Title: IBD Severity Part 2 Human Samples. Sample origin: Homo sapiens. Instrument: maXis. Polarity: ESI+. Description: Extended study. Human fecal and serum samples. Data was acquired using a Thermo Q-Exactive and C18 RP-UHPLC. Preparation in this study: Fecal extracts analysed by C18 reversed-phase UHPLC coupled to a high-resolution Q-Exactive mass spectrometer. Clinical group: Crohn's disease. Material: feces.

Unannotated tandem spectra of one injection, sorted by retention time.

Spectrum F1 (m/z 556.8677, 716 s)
555.3220 12
555.2721 23
554.2731 14
418.9832 15
381.2035 15
357.0737 14
355.0755 22
352.8968 29
352.1849 13
339.0120 14
325.1593 22
267.1237 18
226.9519 100
218.9200 25
216.9228 60
209.0794 14
184.8939 15
158.9657 61
148.9819 15
123.0438 21
90.9784 23
80.9470 18

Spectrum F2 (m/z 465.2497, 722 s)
251.1236 4
237.1122 5
226.9514 8
209.0810 3
203.1044 3
191.0267 4
184.8899 8
181.0847 3
179.0661 4
177.0890 3
165.0495 3
163.0706 4
162.9981 3
158.9641 15
135.0023 6
132.9868 7
123.0410 6
107.9681 4
90.9767 100
80.9476 4
64.9774 10
62.9809 3

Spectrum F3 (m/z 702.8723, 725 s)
430.9109 7
362.9289 28
334.9099 5
264.8689 4
232.8958 5
228.9529 6
226.9508 100
216.9204 11
158.9624 18
137.0568 6
90.9783 13

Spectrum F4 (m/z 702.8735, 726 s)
430.9198 11
362.9260 15
336.9242 4
294.9373 5
291.9043 3
226.9520 100
216.9253 3
200.9522 4
158.9617 8
90.9764 7

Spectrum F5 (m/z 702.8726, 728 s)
430.9120 9
362.9264 25
294.9398 6
227.9538 4
226.9519 100
158.9639 18
90.9761 6

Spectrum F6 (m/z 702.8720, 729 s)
430.9160 6
362.9270 22
294.9403 5
291.9020 2
227.9540 3
226.9516 100
158.9637 15
90.9755 6
